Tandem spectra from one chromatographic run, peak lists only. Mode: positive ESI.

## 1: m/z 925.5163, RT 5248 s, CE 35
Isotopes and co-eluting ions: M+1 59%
907.635  100
889.823  33
906.339  29
628.699  22
587.102  21
823.142  19
266.124  17
665.399  16
453.240  14
599.396  14

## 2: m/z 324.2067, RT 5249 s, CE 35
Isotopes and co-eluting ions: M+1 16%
268.223  100
212.148  3

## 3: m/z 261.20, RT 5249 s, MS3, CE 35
243.263  100
187.131  12
215.176  10
161.149  8
163.066  8
189.259  6
135.011  6
159.071  6
109.098  5
148.818  4
147.157  4
133.360  4
95.004  4

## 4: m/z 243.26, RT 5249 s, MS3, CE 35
187.152  100
173.145  98
159.185  64
201.077  57
145.163  55
161.148  55
215.343  39
131.080  37
120.934  31
118.974  19
185.760  17
177.049  16
134.948  14
133.168  14
147.075  11
116.977  10
81.038  6
175.015  5
109.239  4
104.909  4
90.860  4
106.973  3
137.256  3
221.121  2
149.116  2

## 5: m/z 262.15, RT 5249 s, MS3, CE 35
244.238  100
206.240  10
220.069  9
234.216  8
150.007  7
147.007  6
162.175  5
188.492  4
176.858  4
123.115  3
159.074  3
218.007  3
178.307  3
121.133  2
108.761  2
122.136  2
148.197  2

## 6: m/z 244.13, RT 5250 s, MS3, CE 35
173.002  100
174.414  85
158.986  79
136.301  68
188.172  60
95.893  43
176.229  40
202.218  32
95.195  29
121.998  26
117.905  24
149.320  22
161.029  20
144.952  20
104.644  16
145.833  16
135.064  14
94.541  14
164.070  14
133.068  10
133.855  9
162.251  9

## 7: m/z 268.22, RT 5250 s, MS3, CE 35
212.143  100
252.131  9
184.031  2

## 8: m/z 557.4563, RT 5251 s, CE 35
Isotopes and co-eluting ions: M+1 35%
539.419  100
521.567  59
503.495  12
473.438  6
487.677  5
501.407  5
399.406  3
540.412  3
413.428  3
493.441  3
369.118  3
429.690  3
385.412  3
499.266  3
367.347  3
379.426  3
381.341  3
183.084  3
427.423  3
321.294  2
325.383  2
395.478  2
315.307  2

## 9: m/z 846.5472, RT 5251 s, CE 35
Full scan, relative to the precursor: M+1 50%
828.420  100
810.549  50
688.422  39
728.516  37
792.398  16

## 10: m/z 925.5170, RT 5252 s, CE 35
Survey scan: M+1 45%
665.232  100
779.026  44
581.648  43
893.572  40
851.234  39
745.276  38
861.138  27
269.256  25
829.679  25
647.588  22
445.430  18
717.639  16
884.266  14
810.940  12
463.090  11

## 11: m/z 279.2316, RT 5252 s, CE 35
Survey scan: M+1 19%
262.213  100
244.169  62
210.201  26
224.150  25
137.161  16
195.056  15
248.983  15
196.099  15
166.154  15
206.097  12
181.063  12
188.092  12
178.211  12
165.074  12
152.096  10
179.070  10
151.108  9
174.104  9
94.990  8
192.100  8
220.216  8
109.083  7
238.279  7
138.115  6
155.071  6
180.119  6
191.202  6
96.044  5
173.002  5
169.138  4
161.081  4
198.167  4
164.027  4
147.039  4
160.135  4
147.883  3

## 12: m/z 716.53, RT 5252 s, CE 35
698.980  100
680.638  21
424.713  18
486.551  17
225.001  12
419.074  9
503.605  9
432.981  7
699.611  7
619.745  6
238.861  6
616.367  6
409.464  5
681.426  5
575.271  4
645.241  4
657.287  3

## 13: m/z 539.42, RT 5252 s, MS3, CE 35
521.528  100
353.482  10
427.356  8
503.484  8
437.356  6
409.510  4
333.123  4
451.323  3

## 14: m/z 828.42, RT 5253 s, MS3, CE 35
810.376  100
276.049  23
792.610  13
692.549  12
568.888  11
687.601  11
349.334  11
799.213  9

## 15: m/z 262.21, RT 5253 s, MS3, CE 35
244.261  100
173.862  14
108.988  14
161.679  11
166.161  10
164.181  9
176.117  5
130.057  4
188.419  4

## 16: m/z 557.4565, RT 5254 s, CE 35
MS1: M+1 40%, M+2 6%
539.481  100
521.617  65
522.478  11
413.400  8
351.178  6
495.481  5
459.563  5
313.289  5
446.396  5
411.409  4
405.794  4
429.299  4
275.267  4
433.701  4
415.502  4
349.364  4
397.332  3
369.303  3
469.784  3
437.661  3
341.152  3
540.417  3
339.855  3
283.228  2
321.393  2
465.478  2
469.139  2
501.551  2
455.718  2

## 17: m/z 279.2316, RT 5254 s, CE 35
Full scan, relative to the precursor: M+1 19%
262.265  100
244.181  70
248.998  23
224.135  18
210.045  16
205.806  15
195.130  13
196.096  13
180.026  12
182.132  11
209.064  11
151.952  9
137.164  9
124.001  9
174.089  9
151.062  8
123.020  8
138.090  8
149.017  7
166.060  7
188.175  5
223.265  5
135.073  5
222.194  5
178.073  5
168.143  5
134.082  5
164.083  5
165.156  5
192.156  4
177.047  4
175.136  4
136.178  4
202.249  4
152.994  4
198.178  3

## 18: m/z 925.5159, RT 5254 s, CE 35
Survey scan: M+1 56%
790.189  100
666.496  95
903.756  90
780.301  88
676.582  69
908.660  59
793.730  51
907.304  48
857.809  47
403.180  38
746.514  29
862.364  29
825.744  27
863.540  25
315.264  24
404.313  24
890.883  22
781.599  20
876.785  14

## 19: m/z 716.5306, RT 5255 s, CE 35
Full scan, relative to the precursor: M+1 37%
631.514  100
646.502  75
393.186  71
618.702  63
629.188  58
699.727  36
300.371  31
585.137  27
400.044  19
545.272  17

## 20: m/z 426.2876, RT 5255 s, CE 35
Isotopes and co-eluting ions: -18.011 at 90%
408.207  100
380.326  62
385.368  33
391.291  31
372.124  28
409.344  26
381.284  25
412.447  24
166.086  24
298.028  23
247.004  20
366.274  20
395.245  19
339.332  18
197.137  15
280.987  15
253.017  14
342.229  13
424.728  12
353.181  12
190.946  11
263.244  11
242.931  10
372.729  10
198.967  9
265.049  9
310.841  9
278.310  9
375.081  9
143.001  7
272.267  7
256.045  6
180.153  5
407.310  5
229.195  5
218.122  5

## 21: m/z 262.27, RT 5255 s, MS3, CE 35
244.238  100
220.160  14
162.182  12
124.397  9
234.174  8
178.018  7
174.212  6
135.112  6
154.242  5
161.289  5
122.046  4
188.151  4
105.012  3
226.032  3
93.957  3

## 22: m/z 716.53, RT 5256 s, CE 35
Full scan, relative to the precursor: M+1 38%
699.202  100
698.309  47
603.376  40
670.073  29
588.240  27
322.344  25
616.684  21
611.852  17
478.801  17
639.476  12
443.893  12
413.370  12
373.106  10
514.341  10
480.976  10
315.141  9
329.728  9
681.379  9
425.344  8
689.128  8

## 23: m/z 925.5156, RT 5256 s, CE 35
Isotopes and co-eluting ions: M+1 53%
908.856  100
867.705  83
734.501  65
386.465  63
549.014  50
506.402  49
423.408  39
856.802  39
768.495  34
645.462  30
782.834  27
668.354  20
831.285  15

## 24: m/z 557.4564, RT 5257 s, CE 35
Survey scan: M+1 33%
539.456  100
521.460  62
503.602  16
387.432  9
245.302  7
174.938  6
540.552  6
369.239  5
331.317  5
379.196  5
353.072  5
473.677  5
421.328  5
437.333  5
504.480  4
285.316  4
547.964  4
422.869  4
459.399  4
407.344  4
259.282  3
307.776  3
383.387  3
295.348  3
349.350  3
301.371  2
312.764  2
405.432  2
271.133  2
476.949  2
409.360  2

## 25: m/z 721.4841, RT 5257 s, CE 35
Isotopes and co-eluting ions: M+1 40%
621.609  100
335.337  92
409.504  90
607.512  87
391.242  87
563.534  48
527.485  46
620.499  40
581.540  39
353.308  31
703.558  31
368.423  24
595.664  24
608.734  24
367.092  23
582.608  18
689.569  17
404.948  17
650.826  17
702.703  16
291.246  16
591.899  15
549.761  15
457.239  13
672.553  13
507.967  11
565.451  11
235.011  10
666.881  10
585.994  10
704.830  10
407.217  9
636.394  9
611.784  8
573.169  8
423.347  8

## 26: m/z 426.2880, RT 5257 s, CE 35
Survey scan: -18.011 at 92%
408.089  100
339.263  34
409.435  24
261.237  20
380.376  18
357.409  18
331.240  16
166.068  15
170.965  15
317.657  14
364.360  14
390.386  12
391.304  10
214.977  9
241.268  8
359.214  8
256.748  7
316.016  7
337.186  6
356.334  6
134.881  6
264.970  5
325.276  5
247.293  4
168.823  4
173.160  3
398.080  3
253.300  3
283.300  3

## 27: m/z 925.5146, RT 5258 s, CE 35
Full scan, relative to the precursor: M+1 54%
866.524  100
687.805  85
606.093  76
623.125  65

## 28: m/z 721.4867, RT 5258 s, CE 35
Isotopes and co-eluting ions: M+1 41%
621.459  100
391.319  92
335.333  85
409.354  76
607.586  55
606.728  41
353.382  37
581.557  31
620.426  29
704.201  20
622.560  18
703.412  15
204.796  13
250.988  12
693.444  11
505.216  10
563.442  9
582.668  9
617.762  8
549.275  7
336.166  6
596.347  6
672.293  6
577.557  6
593.505  6
599.317  5
595.634  5
407.275  4
508.439  4
352.371  4
567.319  3
343.049  3
591.768  3
354.249  3
595.017  3
424.771  3

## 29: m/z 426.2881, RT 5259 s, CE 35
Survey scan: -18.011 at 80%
408.345  100
390.430  19
357.193  13
166.157  12
380.023  11
328.291  11
242.198  7
261.897  7
398.334  7
336.692  7
224.914  6
235.141  5
273.116  5
419.171  5
217.174  5
330.163  5
246.942  4
396.371  4
411.352  4
368.196  4
306.383  3
349.355  3
149.006  3
373.273  2

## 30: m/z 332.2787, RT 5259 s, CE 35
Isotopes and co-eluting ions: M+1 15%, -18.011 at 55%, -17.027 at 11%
314.295  100
315.133  50
283.265  45
264.859  38
279.310  33
151.040  31
227.002  27
286.338  26
297.199  18
170.926  18
256.157  15
164.990  14
112.939  14
290.196  12
253.260  11
209.066  9
220.223  9
137.165  8
312.889  7
193.795  7
284.108  7
117.889  7
146.823  7
191.077  7
255.234  4
284.716  4
197.145  4
287.161  4
138.891  3
151.969  3
170.066  3

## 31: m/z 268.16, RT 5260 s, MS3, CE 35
212.020  100
252.283  8

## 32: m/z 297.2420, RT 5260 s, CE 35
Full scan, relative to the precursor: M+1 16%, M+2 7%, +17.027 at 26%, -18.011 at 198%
279.150  100
239.227  8
197.130  5
251.136  4
261.222  4
183.044  4
233.252  3
211.192  3
221.213  3

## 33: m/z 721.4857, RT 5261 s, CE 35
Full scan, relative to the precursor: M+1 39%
391.344  100
353.308  87
409.354  61
335.214  53
607.612  49
621.069  32
621.695  32
595.318  24
581.545  23
563.641  22
703.602  19
702.743  17
392.367  11
606.529  9
336.272  7
608.543  6
619.226  6
704.395  6
423.217  6
449.217  6
578.685  5
549.443  5
317.365  4
381.389  4
573.605  4
333.269  4
634.440  4
637.454  4
603.466  3
481.556  3
564.609  3
510.734  3
351.355  3
675.347  3
248.984  3
352.171  3

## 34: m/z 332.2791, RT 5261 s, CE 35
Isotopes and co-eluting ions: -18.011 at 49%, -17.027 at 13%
315.163  100
279.324  93
314.047  81
297.093  47
282.745  32
223.115  27
261.271  18
270.914  17
152.888  14
177.024  14
300.957  13
263.327  13
220.120  13
200.927  11
227.070  11
162.922  11
258.090  10
287.214  10
269.042  9
216.177  9
195.245  9
255.980  8
185.206  8
214.855  7
174.152  7
166.968  7
154.915  6
236.995  6
316.000  5
150.949  5
285.163  5
126.075  4
114.878  4
181.061  4

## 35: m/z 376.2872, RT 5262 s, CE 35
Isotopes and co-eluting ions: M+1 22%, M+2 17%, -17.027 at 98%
341.338  100
299.164  27
330.132  24
359.312  19
267.228  17
285.030  16
345.184  14
280.926  13
221.018  13
357.797  13
355.193  11
229.257  10
257.019  9
327.238  8
316.258  5
118.045  4
155.858  3

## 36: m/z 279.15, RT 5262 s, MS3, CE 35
261.324  100
243.321  60
203.122  28
237.225  18
165.120  16
161.198  16
221.168  15
169.016  13
122.960  13
158.854  12
135.075  11
108.941  9
182.989  9
215.007  8
120.925  8
223.136  7
162.929  6
119.062  6
205.201  6
80.982  5
191.362  5
251.044  5
187.161  5
151.013  5
175.228  5
231.478  4
197.058  4
100.504  4
148.982  4
166.985  4
235.045  3
147.131  3
137.268  3
131.125  3
211.231  3
117.101  3

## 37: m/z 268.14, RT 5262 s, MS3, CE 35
212.126  100
252.199  8

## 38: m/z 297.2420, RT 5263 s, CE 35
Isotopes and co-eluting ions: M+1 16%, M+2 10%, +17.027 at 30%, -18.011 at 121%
279.175  100
239.154  10
197.074  5
237.229  5
211.111  4
261.287  4
183.073  3
203.197  2
255.125  2
251.214  2

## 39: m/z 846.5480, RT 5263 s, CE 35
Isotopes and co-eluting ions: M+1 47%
829.586  100
828.501  99
728.375  99
810.538  62
811.521  60
688.432  47
729.452  41
689.384  22
746.538  10
730.585  9
792.579  7
690.229  6
793.281  5
793.950  5
373.700  4
674.612  3
747.766  3
731.703  3
706.575  3
551.576  3
536.993  3
831.630  3
827.344  2
543.599  2
774.813  2

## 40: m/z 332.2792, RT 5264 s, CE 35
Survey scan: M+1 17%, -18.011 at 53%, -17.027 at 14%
315.096  100
314.178  86
272.256  35
124.974  23
239.156  21
279.341  18
295.935  18
253.208  16
297.179  15
278.102  14
135.174  14
227.194  14
182.804  13
291.054  12
283.230  12
313.031  12
205.028  11
225.012  11
167.103  10
256.040  9
237.182  8
157.088  8
212.846  7
176.144  7
274.305  6
154.867  6
215.010  5
127.965  5
181.040  4
233.190  3
200.000  3

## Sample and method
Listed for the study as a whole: food metagenome, blank sample
Instrument: LTQ-FT (Thermo Fisher Scientific)
This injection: organism: food metagenome; food: Tofu
Dataset: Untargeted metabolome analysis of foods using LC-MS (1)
